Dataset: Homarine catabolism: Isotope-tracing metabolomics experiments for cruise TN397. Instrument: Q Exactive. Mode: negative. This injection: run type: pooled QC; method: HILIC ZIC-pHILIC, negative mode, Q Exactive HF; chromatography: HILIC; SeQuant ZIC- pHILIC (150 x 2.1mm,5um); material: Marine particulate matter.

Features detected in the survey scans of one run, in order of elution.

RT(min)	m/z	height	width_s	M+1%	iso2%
1.75	183.102	1.6e5	7	-	-
1.75	139.062	7.9e4	18	-	-
1.75	82.960	7.9e4	21	-	-
1.75	151.050	6.6e4	23	-	-
1.75	147.084	6.3e4	7	-	-
1.76	137.023	3.4e5	6	-	-
1.76	179.038	1.2e5	5	-	-
1.76	199.097	8.9e4	7	-	-
1.78	163.039	1.3e5	7	-	-
1.78	180.033	1.1e5	6	-	-
1.78	119.049	9.6e4	14	-	-
1.78	287.129	8.4e4	9	-	-
1.78	176.057	8.1e4	9	-	-
1.78	99.055	7.6e4	63	-	-
1.78	107.049	6.4e4	8	-	-
1.78	164.065	5.4e4	7	-	-
1.79	165.019	7.9e4	7	-	-
1.79	153.018	5.5e4	4	-	-
1.81	305.124	1.7e5	8	-	-
1.81	160.084	8.9e4	10	-	-
1.81	215.140	5.9e4	7	-	-
1.82	61.027	1.0e5	16	-	-
1.82	199.105	8.6e4	16	-	-
1.84	98.955	3.7e5	7	-	-
1.84	138.019	1.7e5	9	-	-
1.85	135.067	3.9e5	30	-	-
1.85	112.050	3.6e5	5	-	-
1.85	148.062	2.5e5	9	-	-
1.85	149.082	1.3e5	4	-	-
1.85	110.071	1.2e5	34	-	-
1.85	154.061	9.4e4	27	-	-
1.85	123.030	9.1e4	18	-	-
1.85	126.030	7.8e4	11	-	-
1.85	192.089	7.3e4	14	-	-
1.85	132.019	7.1e4	27	-	-
1.85	168.077	6.3e4	13	-	-
1.85	141.066	6.2e4	19	-	-
1.85	111.044	6.0e4	23	-	-
1.85	241.072	5.9e4	6	-	-
1.85	255.100	5.3e4	16	-	-
1.87	131.070	3.7e5	7	-	-
1.87	215.118	1.4e5	16	-	-
1.87	219.052	1.2e5	5	-	-
1.87	191.057	6.5e4	22	-	-
1.87	113.060	6.4e4	13	-	-
1.87	111.008	6.0e4	7	-	-
1.87	116.034	5.9e4	25	-	-
1.87	119.043	4.8e4	21	-	-
1.88	157.086	1.6e5	19	-	-
1.88	208.110	7.6e4	12	-	-
1.88	213.043	7.5e4	6	-	-
1.88	165.091	5.4e4	17	-	-
1.88	311.169	5.0e4	6	-	-
1.88	224.094	5.0e4	9	-	-
1.90	245.103	1.6e5	10	-	-
1.90	431.244	9.1e4	10	-	-
1.90	226.995	4.9e4	11	-	-
1.90	160.070	4.8e4	5	-	-
1.91	173.118	1.7e5	7	-	-
1.91	117.019	1.4e5	6	-	-
1.91	109.051	1.3e5	38	-	-
1.91	143.070	1.2e5	32	-	-
1.91	125.071	7.6e4	18	-	-
1.91	169.086	7.4e4	31	-	-
1.91	107.060	6.5e4	17	-	-
1.91	205.073	6.1e4	14	-	-
1.91	115.014	6.0e4	15	-	-
1.93	227.140	6.6e4	13	-	-
1.93	151.070	6.0e4	16	-	-
1.93	122.024	5.5e4	6	-	-
1.95	291.109	8.0e4	8	-	-
1.95	293.151	6.8e4	10	-	-
1.95	127.039	6.0e4	10	-	-
1.95	109.065	5.1e4	6	-	-
1.95	182.047	4.8e4	8	-	-
1.96	161.083	2.4e5	28	-	-
1.96	174.078	1.9e5	27	-	-
1.96	225.089	1.5e5	12	-	-
1.96	229.084	8.7e4	17	-	-
1.96	217.084	7.8e4	6	-	-
1.96	101.034	7.7e4	38	-	-
1.96	148.070	6.4e4	7	-	-
1.96	172.070	5.9e4	15	-	-
1.96	127.075	5.2e4	6	-	-
1.98	95.060	1.6e5	20	-	-
1.98	83.043	7.6e4	54	-	-
1.98	179.057	7.5e4	14	-	-
1.98	134.054	6.2e4	29	-	-
1.98	135.038	5.9e4	11	-	-
1.98	239.140	5.9e4	14	-	-
1.99	115.039	2.8e5	5	-	-
1.99	221.155	6.6e4	22	-	-
1.99	152.082	6.1e4	15	-	-
2.01	164.899	8.5e4	6	-	-
2.02	159.102	6.0e4	7	-	-
2.04	162.902	1.4e5	8	-	-
2.04	235.109	9.4e4	15	-	-
2.04	61.027	9.0e4	10	-	-
2.05	214.081	1.3e5	12	-	-
2.05	175.002	5.5e4	5	-	-
2.07	151.039	5.0e5	6	-	-
2.07	96.056	4.3e5	36	-	-
2.07	134.071	3.7e5	32	-	-
2.07	162.078	2.7e5	35	-	-
2.07	123.067	2.5e5	28	-	-
2.07	160.062	2.1e5	9	-	-
2.07	122.071	1.7e5	5	-	-
2.07	188.093	1.4e5	25	-	-
2.07	80.024	1.3e5	5	-	-
2.07	204.089	1.2e5	5	-	-
2.07	61.037	1.1e5	5	-	-
2.07	164.046	1.0e5	37	-	-
2.07	218.105	9.7e4	25	-	-
2.07	137.071	9.3e4	27	-	-
2.07	150.030	9.1e4	31	-	-
2.07	189.089	8.1e4	21	-	-
2.07	85.003	7.9e4	17	-	-
2.07	243.100	7.0e4	23	-	-
2.07	116.933	5.8e4	16	-	-
2.07	160.070	5.4e4	8	-	-
2.07	168.077	4.9e4	5	-	-
2.07	137.054	4.9e4	4	-	-
2.08	90.009	5.9e5	20	-	-
2.08	76.987	5.1e5	17	-	-
2.08	156.056	1.3e5	19	-	-
2.08	136.016	1.1e5	6	-	-
2.08	147.056	7.3e4	32	-	-
2.10	61.017	4.7e5	4	-	-
2.10	89.013	2.9e5	28	-	-
2.10	119.060	2.2e5	16	-	-
2.10	115.029	1.0e5	25	-	-
2.10	61.036	1.0e5	16	-	-
2.10	105.982	8.0e4	8	-	-
2.10	211.912	7.5e4	6	-	-
2.10	108.032	5.4e4	18	-	-
2.10	113.023	5.1e4	9	-	-
2.11	201.077	1.3e5	30	-	-
2.11	80.916	9.8e4	38	-	-
2.11	105.055	8.7e4	6	-	-
2.11	199.098	5.1e4	11	-	-
2.13	104.024	2.3e5	33	-	-
2.13	193.108	2.1e5	6	-	-
2.13	102.063	9.9e4	8	-	-
2.13	100.003	5.3e4	5	-	-
2.14	199.061	1.4e5	14	-	-
2.14	61.027	1.1e5	5	-	-
2.14	156.996	1.1e5	5	-	-
2.14	115.003	5.9e4	11	-	-
2.16	208.110	4.3e5	11	25	-
2.16	201.124	2.6e5	19	-	-
2.16	152.985	1.3e5	7	-	-
2.16	112.014	7.6e4	30	-	-
2.16	224.094	5.8e4	9	-	-
2.17	100.039	1.4e5	31	-	-
2.17	68.024	1.1e5	43	-	-
2.17	114.935	8.9e4	37	-	-
2.17	92.013	5.9e4	14	-	-
2.20	150.001	2.9e5	6	-	-
2.20	238.127	6.3e4	22	-	-
2.20	124.064	6.0e4	24	-	-
2.22	186.078	4.4e5	36	-	-
2.22	283.119	1.8e5	11	-	-
2.22	159.102	1.7e5	5	-	-
2.22	117.020	1.3e5	13	-	-
2.22	210.078	1.1e5	24	-	-
2.22	61.004	8.4e4	12	-	-
2.22	239.140	6.8e4	32	-	-
2.22	417.229	6.3e4	5	-	-
2.22	96.044	5.4e4	18	-	-
2.23	147.067	6.2e5	33	-	-
2.23	159.067	5.8e5	36	-	-
2.23	122.035	5.4e5	14	-	-
2.23	157.051	5.3e5	36	-	-
2.23	92.021	5.2e5	5	-	-
2.23	171.067	5.0e5	33	-	-
2.23	93.018	4.4e5	5	-	-
2.23	149.046	2.9e5	9	-	-
2.23	116.024	2.7e5	14	-	-
2.23	84.019	2.6e5	39	-	-
2.23	187.061	2.4e5	15	-	-
2.23	190.073	2.1e5	24	-	-
2.23	202.073	1.8e5	23	-	-
2.23	213.089	1.8e5	14	-	-
2.23	191.093	1.5e5	9	-	-
2.23	164.082	1.4e5	34	-	-
2.23	146.046	1.3e5	16	-	-
2.23	125.071	1.3e5	14	-	-
2.23	214.081	1.2e5	15	-	-
2.23	96.008	1.1e5	79	-	-
2.23	61.027	1.1e5	21	-	-
2.23	178.062	1.0e5	6	-	-
2.23	218.068	9.6e4	5	-	-
2.23	96.019	8.9e4	16	-	-
2.23	225.161	8.2e4	7	-	-
2.23	108.044	7.9e4	35	-	-
2.23	230.105	7.7e4	12	-	-
2.23	180.078	7.0e4	8	-	-
2.23	170.996	6.8e4	12	-	-
2.23	115.014	5.6e4	14	-	-
2.25	173.046	1.8e5	24	-	-
